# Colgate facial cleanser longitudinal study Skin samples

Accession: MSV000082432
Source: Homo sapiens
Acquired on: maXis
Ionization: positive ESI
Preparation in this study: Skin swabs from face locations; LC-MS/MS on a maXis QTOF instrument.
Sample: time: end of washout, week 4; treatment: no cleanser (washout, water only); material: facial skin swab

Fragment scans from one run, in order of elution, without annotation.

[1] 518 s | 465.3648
msms = {89.060: 153, 97.104: 157, 99.040: 119, 143.014: 113, 149.038: 106, 175.095: 123, 177.160: 113, 179.066: 177, 209.112: 126, 225.037: 108, 236.239: 104, 249.188: 147, 269.247: 130, 281.054: 160, 283.261: 100, 285.015: 160, 295.151: 174, 296.270: 191, 299.057: 119, 309.270: 157, 371.211: 166, 399.252: 117, 440.172: 128, 445.249: 126, 463.309: 185, 463.347: 119, 463.389: 104, 465.366: 1000}

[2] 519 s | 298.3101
msms = {95.087: 74, 97.103: 90, 101.064: 80, 111.121: 112, 125.097: 72, 127.110: 61, 135.113: 55, 137.129: 81, 149.130: 99, 163.150: 63, 173.145: 73, 179.143: 58, 195.210: 65, 197.109: 75, 200.215: 59, 209.230: 73, 213.192: 95, 223.239: 72, 233.228: 83, 234.223: 79, 245.223: 65, 247.239: 96, 253.198: 51, 265.253: 80, 282.050: 52, 282.311: 54, 283.027: 64, 298.306: 1000}

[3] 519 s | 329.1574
msms = {101.057: 95, 139.107: 84, 145.929: 28, 181.085: 119, 197.078: 196, 223.111: 107, 239.122: 114, 269.089: 75, 271.170: 102, 293.177: 50, 307.227: 57, 327.180: 117, 329.156: 1000}

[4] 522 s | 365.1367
msms = {111.074: 363, 111.117: 363, 137.128: 420, 163.147: 508, 165.092: 452, 181.090: 468, 182.156: 371, 207.135: 363, 235.133: 371, 243.095: 145, 261.153: 573, 271.104: 387, 279.119: 274, 303.300: 379, 305.137: 290, 305.173: 105, 321.311: 1000, 345.100: 452, 345.208: 274, 347.288: 323, 349.194: 282, 363.143: 411, 363.177: 347, 363.200: 508, 363.234: 363}

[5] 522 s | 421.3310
msms = {81.031: 897, 109.096: 602, 113.060: 784, 219.212: 432, 233.213: 511, 236.040: 864, 236.201: 432, 243.795: 432, 251.091: 704, 251.128: 557, 262.189: 602, 263.128: 432, 263.159: 670, 292.120: 580, 310.223: 557, 311.143: 557, 344.080: 250, 365.144: 625, 383.190: 500, 383.988: 205, 401.235: 455, 403.069: 352, 405.358: 1000, 418.316: 693, 419.129: 511, 419.316: 909, 419.354: 170}

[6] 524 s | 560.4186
msms = {100.086: 48, 101.094: 38, 115.075: 42, 115.110: 439, 116.111: 39, 117.091: 1000, 118.092: 126, 121.100: 68, 135.113: 37, 173.154: 514, 174.157: 44, 175.133: 660, 176.135: 80, 231.153: 37, 231.196: 41, 233.174: 341, 234.178: 82, 291.210: 81, 291.241: 42, 349.254: 103, 367.259: 69, 399.227: 37, 407.300: 69, 425.311: 73, 465.333: 59, 504.429: 38, 515.321: 39, 558.407: 47}

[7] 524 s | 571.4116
msms = {81.031: 126, 97.100: 50, 101.096: 108, 115.075: 74, 115.111: 712, 117.090: 421, 173.153: 1000, 174.156: 156, 175.132: 241, 185.133: 156, 214.155: 168, 231.194: 334, 232.202: 68, 233.174: 302, 243.177: 83, 272.196: 60, 289.235: 80, 291.215: 106, 313.200: 44, 349.257: 57, 371.238: 98, 427.301: 50, 429.282: 63, 485.345: 65, 487.326: 80, 488.331: 43, 545.365: 53, 569.407: 105}

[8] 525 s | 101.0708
msms = {100.073: 203, 101.071: 1000}

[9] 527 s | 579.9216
msms = {101.098: 153, 115.108: 240, 117.090: 311, 123.041: 174, 153.094: 198, 163.140: 177, 167.107: 288, 173.154: 1000, 181.946: 148, 238.997: 164, 239.127: 179, 239.213: 193, 247.166: 174, 265.059: 208, 291.214: 179, 313.208: 161, 339.329: 187, 348.283: 203, 355.076: 153, 355.286: 179, 373.234: 172, 422.353: 174, 483.375: 150, 485.338: 153, 505.273: 156, 559.448: 150, 577.410: 554, 577.464: 404}

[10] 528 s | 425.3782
msms = {111.116: 398, 123.080: 415, 124.052: 504, 133.086: 610, 136.122: 585, 175.147: 732, 177.170: 471, 187.145: 398, 188.144: 610, 192.185: 1000, 194.090: 488, 195.101: 480, 203.180: 471, 205.193: 480, 206.195: 561, 211.206: 577, 222.116: 463, 243.210: 577, 250.153: 626, 257.232: 724, 275.237: 521, 287.273: 447, 343.294: 406, 367.128: 463, 379.361: 415, 423.233: 789, 423.348: 406, 425.382: 512}

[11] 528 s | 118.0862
msms = {80.938: 118, 118.086: 1000}

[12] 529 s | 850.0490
msms = {113.096: 60, 123.057: 36, 176.140: 33, 216.951: 29, 227.006: 39, 248.921: 31, 281.248: 33, 297.319: 31, 300.059: 71, 340.918: 37, 412.949: 32, 431.958: 68, 451.969: 74, 492.242: 29, 492.943: 35, 523.948: 33, 543.987: 41, 563.967: 78, 583.975: 49, 655.971: 55, 675.985: 88, 676.990: 73, 808.000: 1000, 808.997: 162, 809.994: 54, 847.534: 37, 847.616: 39, 850.049: 360}

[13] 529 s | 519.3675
msms = {117.090: 187, 143.106: 362, 157.053: 280, 159.117: 205, 195.094: 272, 225.045: 418, 233.114: 220, 233.173: 187, 234.092: 239, 261.139: 231, 265.101: 183, 267.158: 168, 281.126: 216, 281.252: 160, 303.224: 265, 307.223: 175, 315.233: 235, 323.179: 190, 349.267: 190, 353.277: 168, 373.294: 172, 389.344: 172, 449.273: 201, 516.352: 328, 516.462: 310, 517.265: 213, 517.314: 209, 517.387: 1000}

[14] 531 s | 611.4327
msms = {101.055: 47, 101.102: 40, 115.114: 84, 117.091: 69, 157.125: 35, 173.155: 154, 175.131: 48, 214.158: 35, 231.199: 47, 233.178: 95, 243.178: 70, 267.155: 28, 272.200: 31, 291.212: 39, 301.223: 40, 307.255: 30, 354.270: 32, 363.216: 32, 363.256: 35, 369.205: 30, 389.255: 28, 433.222: 45, 543.385: 35, 563.379: 41, 601.434: 28, 608.953: 32, 609.444: 85, 611.427: 1000}

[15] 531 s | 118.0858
msms = {116.970: 98, 117.099: 107, 118.087: 1000, 118.124: 130}

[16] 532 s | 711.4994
msms = {87.044: 60, 91.055: 43, 99.044: 57, 134.077: 39, 191.130: 46, 196.997: 40, 212.137: 44, 215.178: 46, 217.119: 38, 230.138: 36, 249.140: 40, 251.117: 45, 251.162: 40, 278.252: 41, 295.177: 33, 334.327: 42, 349.265: 44, 401.239: 38, 439.365: 50, 457.288: 58, 460.250: 43, 489.393: 46, 667.499: 34, 690.496: 40, 708.193: 36, 708.577: 47, 709.501: 98, 711.500: 1000}

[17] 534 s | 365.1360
msms = {111.055: 631, 139.107: 941, 179.188: 893, 196.065: 798, 209.075: 488, 227.169: 893, 235.084: 655, 243.121: 714, 284.276: 226, 291.196: 322, 302.790: 691, 331.216: 869, 347.212: 405, 347.322: 464, 363.173: 1000, 363.206: 441, 363.259: 584}

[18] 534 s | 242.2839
msms = {176.067: 52, 195.097: 49, 201.108: 77, 225.145: 56, 242.287: 1000}

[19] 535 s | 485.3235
msms = {95.084: 25, 99.960: 12, 101.070: 36, 140.954: 34, 153.096: 39, 201.089: 23, 211.103: 16, 215.197: 18, 219.207: 20, 237.107: 42, 244.204: 22, 255.125: 19, 265.272: 23, 293.217: 17, 309.129: 12, 313.173: 17, 339.138: 18, 353.191: 20, 395.201: 22, 397.037: 16, 423.306: 21, 427.346: 16, 452.232: 25, 465.462: 24, 467.396: 18, 482.288: 13, 483.408: 40, 485.325: 1000}

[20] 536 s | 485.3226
msms = {83.087: 88, 177.086: 81, 181.123: 60, 184.170: 63, 209.070: 47, 237.030: 52, 247.126: 57, 255.126: 70, 268.126: 65, 281.251: 82, 297.165: 68, 309.057: 65, 335.145: 65, 345.044: 36, 364.180: 41, 367.165: 61, 395.349: 43, 409.221: 64, 413.305: 82, 425.277: 44, 446.434: 55, 466.972: 58, 469.262: 58, 483.219: 66, 483.268: 86, 483.363: 64, 483.404: 249, 485.322: 1000}

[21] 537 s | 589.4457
msms = {99.081: 135, 101.098: 87, 115.075: 133, 115.111: 659, 117.090: 812, 149.092: 116, 173.152: 1000, 175.133: 698, 175.160: 117, 176.129: 89, 179.062: 98, 193.141: 102, 233.170: 264, 234.181: 126, 277.217: 86, 291.122: 88, 291.216: 117, 292.216: 126, 305.181: 119, 307.183: 297, 310.301: 88, 327.345: 103, 329.158: 85, 333.189: 88, 349.260: 233, 407.295: 151, 523.398: 88, 587.487: 92}

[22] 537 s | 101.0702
msms = {100.082: 189, 100.106: 269, 100.952: 258, 101.071: 1000}

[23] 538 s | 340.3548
msms = {107.087: 492, 165.082: 277, 167.142: 677, 205.180: 192, 207.139: 592, 209.073: 607, 233.122: 377, 255.114: 169, 255.135: 654, 265.141: 346, 279.241: 300, 281.293: 238, 283.171: 469, 301.212: 423, 308.763: 607, 338.348: 1000}

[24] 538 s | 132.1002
msms = {86.098: 235, 117.958: 180, 121.965: 734, 127.958: 42, 132.101: 1000}

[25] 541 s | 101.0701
msms = {99.532: 315, 101.072: 1000}

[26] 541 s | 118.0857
msms = {98.952: 139, 118.086: 1000}

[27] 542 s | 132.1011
msms = {86.094: 200, 113.962: 78, 132.099: 1000}

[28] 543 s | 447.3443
msms = {165.083: 80, 171.043: 172, 173.894: 113, 174.000: 38, 175.058: 125, 234.174: 153, 255.104: 104, 276.147: 146, 342.176: 104, 359.027: 163, 361.209: 116, 368.961: 97, 399.238: 179, 405.024: 130, 430.104: 92, 430.265: 144, 441.854: 42, 445.234: 552, 445.307: 175, 447.340: 1000}

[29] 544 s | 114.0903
msms = {90.938: 190, 114.092: 1000}

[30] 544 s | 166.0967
msms = {123.082: 115, 166.094: 1000}

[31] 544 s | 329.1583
msms = {197.080: 122, 205.117: 35, 206.197: 15, 207.123: 69, 209.153: 45, 213.193: 74, 255.115: 46, 256.117: 85, 271.195: 65, 282.277: 61, 287.906: 49, 289.152: 64, 291.211: 97, 300.092: 72, 307.208: 55, 308.990: 100, 311.198: 69, 327.188: 69, 327.227: 54, 327.251: 47, 329.156: 1000}

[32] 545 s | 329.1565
msms = {111.114: 91, 179.108: 87, 181.084: 107, 223.117: 54, 255.125: 134, 269.138: 74, 271.146: 98, 281.911: 98, 283.152: 69, 299.193: 125, 308.229: 65, 311.166: 60, 311.190: 42, 327.195: 63, 327.230: 103, 329.160: 1000}

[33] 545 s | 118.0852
msms = {118.085: 1000, 118.119: 110, 118.266: 46}

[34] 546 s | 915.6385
msms = {175.134: 83, 178.095: 89, 189.118: 76, 199.169: 79, 261.236: 73, 262.146: 81, 293.208: 72, 296.261: 75, 309.277: 73, 340.928: 119, 369.258: 73, 401.229: 76, 403.257: 111, 478.952: 94, 582.441: 69, 585.422: 85, 663.273: 112, 673.422: 109, 677.995: 88, 859.557: 70, 911.609: 154, 911.699: 94, 912.635: 91, 913.543: 101, 913.583: 72, 913.669: 155, 913.761: 96, 915.632: 1000}

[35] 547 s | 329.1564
msms = {139.070: 220, 181.092: 140, 197.085: 137, 210.115: 103, 223.124: 103, 225.071: 44, 251.124: 121, 255.115: 186, 255.160: 36, 277.087: 178, 283.138: 129, 291.192: 114, 313.155: 106, 327.164: 127, 329.153: 1000}

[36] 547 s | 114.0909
msms = {92.692: 107, 114.092: 1000}

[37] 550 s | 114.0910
msms = {113.057: 90, 114.092: 1000}

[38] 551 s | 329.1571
msms = {179.067: 123, 184.889: 111, 197.075: 148, 210.078: 75, 224.056: 96, 245.179: 96, 252.211: 141, 255.117: 143, 256.115: 95, 263.897: 109, 271.109: 71, 283.114: 75, 283.146: 179, 295.218: 59, 307.209: 75, 310.305: 45, 311.223: 88, 327.196: 88, 327.257: 96, 329.156: 1000}

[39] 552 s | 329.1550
msms = {80.946: 602, 101.060: 527, 107.084: 527, 123.082: 1000, 124.084: 914, 166.103: 860, 170.092: 452, 179.108: 591, 183.104: 742, 223.083: 452, 223.115: 817, 239.129: 301, 243.099: 419, 253.100: 624, 285.158: 591, 307.220: 505, 308.209: 838, 311.154: 516, 327.173: 161, 327.296: 409}

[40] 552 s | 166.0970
msms = {84.045: 775, 85.064: 283, 124.087: 1000, 125.090: 675}

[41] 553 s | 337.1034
msms = {109.103: 41, 125.136: 31, 159.040: 25, 191.157: 27, 204.143: 22, 205.205: 22, 209.085: 28, 211.051: 25, 212.208: 23, 223.211: 18, 224.895: 28, 227.226: 37, 245.212: 27, 251.157: 20, 259.244: 25, 263.171: 24, 277.245: 17, 278.009: 19, 295.115: 26, 295.192: 35, 296.060: 30, 303.296: 78, 319.254: 39, 321.311: 35, 333.171: 22, 334.376: 23, 335.185: 80, 337.105: 1000}

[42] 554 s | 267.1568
msms = {123.081: 199, 136.060: 203, 149.100: 110, 183.105: 163, 227.115: 104, 249.105: 129, 265.139: 129, 267.159: 1000}

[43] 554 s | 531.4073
msms = {81.066: 107, 97.104: 364, 105.001: 628, 109.102: 128, 169.198: 111, 185.188: 101, 197.118: 136, 233.223: 99, 241.209: 97, 245.219: 107, 261.113: 105, 261.145: 87, 262.251: 148, 273.183: 182, 281.240: 99, 291.170: 109, 291.200: 144, 345.198: 532, 345.245: 95, 346.208: 105, 419.243: 103, 471.787: 81, 473.308: 83, 511.292: 77, 512.303: 113, 525.364: 146, 529.399: 79, 531.400: 1000}

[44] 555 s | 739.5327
msms = {101.061: 22, 119.085: 29, 142.095: 30, 165.093: 25, 188.157: 21, 228.235: 21, 261.167: 35, 281.237: 28, 281.255: 24, 283.045: 19, 287.253: 37, 294.935: 21, 299.041: 25, 299.070: 24, 307.123: 21, 327.980: 37, 351.917: 24, 357.185: 27, 359.028: 26, 421.298: 25, 429.085: 33, 429.246: 22, 538.300: 29, 735.475: 26, 736.491: 31, 737.476: 21, 737.567: 90, 739.530: 1000}

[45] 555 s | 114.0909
msms = {87.059: 198, 114.092: 1000}

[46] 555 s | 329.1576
msms = {97.067: 934, 98.980: 391, 100.045: 581, 105.067: 705, 111.081: 686, 123.082: 686, 137.099: 495, 185.098: 476, 197.110: 743, 209.111: 562, 223.143: 524, 233.225: 505, 235.166: 924, 247.128: 400, 251.998: 410, 255.118: 552, 269.167: 514, 270.180: 534, 277.134: 486, 281.249: 572, 282.207: 381, 287.110: 733, 307.220: 762, 309.192: 715, 309.211: 772, 310.206: 391, 327.183: 410, 327.299: 1000}

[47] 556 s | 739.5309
msms = {81.029: 45, 157.128: 29, 164.998: 29, 173.091: 33, 235.167: 29, 248.009: 43, 252.955: 30, 253.140: 30, 282.264: 30, 331.280: 43, 367.413: 29, 424.333: 40, 430.092: 51, 435.058: 29, 469.361: 33, 503.103: 34, 505.106: 29, 515.316: 36, 522.111: 34, 523.954: 43, 557.366: 29, 573.375: 34, 721.481: 35, 736.488: 63, 736.592: 44, 737.484: 40, 737.582: 143, 739.539: 1000}

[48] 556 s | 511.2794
msms = {87.043: 97, 123.082: 267, 142.936: 1000, 160.950: 176, 167.106: 124, 203.067: 200, 205.049: 164, 282.279: 224, 291.803: 170, 308.815: 230, 319.028: 146, 341.822: 148, 360.838: 230, 381.168: 48, 433.333: 97, 449.228: 76, 467.361: 136, 489.788: 52, 493.319: 176, 495.347: 112, 505.821: 200}

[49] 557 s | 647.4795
msms = {99.080: 35, 101.097: 140, 115.074: 192, 115.111: 671, 116.115: 93, 117.091: 922, 118.095: 45, 135.098: 35, 159.136: 129, 173.109: 42, 173.152: 1000, 174.135: 35, 174.157: 92, 175.132: 896, 176.135: 117, 231.157: 48, 231.194: 236, 233.174: 608, 251.185: 67, 254.958: 43, 291.216: 231, 292.226: 76, 349.261: 129, 407.301: 74, 425.311: 40, 465.335: 48, 581.425: 51, 582.422: 42}

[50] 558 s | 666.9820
msms = {115.112: 358, 117.088: 168, 173.151: 1000, 231.197: 115, 244.181: 104, 255.156: 129, 272.192: 142, 273.175: 95, 289.237: 132, 301.218: 127, 313.196: 94, 327.085: 135, 355.067: 184, 383.139: 204, 439.198: 131, 440.205: 208, 495.258: 118, 496.274: 314, 497.271: 132, 551.328: 336, 607.379: 98, 608.387: 129, 609.395: 146, 663.442: 120, 664.451: 508, 665.016: 106, 665.363: 105, 665.453: 106}

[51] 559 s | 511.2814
msms = {97.064: 78, 142.938: 1000, 144.934: 121, 157.081: 108, 160.925: 113, 167.106: 93, 213.121: 111, 215.083: 118, 231.136: 114, 233.226: 80, 237.213: 78, 245.151: 127, 250.247: 203, 251.262: 91, 264.262: 83, 270.246: 85, 282.271: 82, 305.176: 108, 306.810: 105, 311.281: 78, 319.788: 88, 369.236: 90, 423.306: 82, 447.383: 95, 492.324: 83, 492.471: 150, 495.302: 80, 511.281: 323}
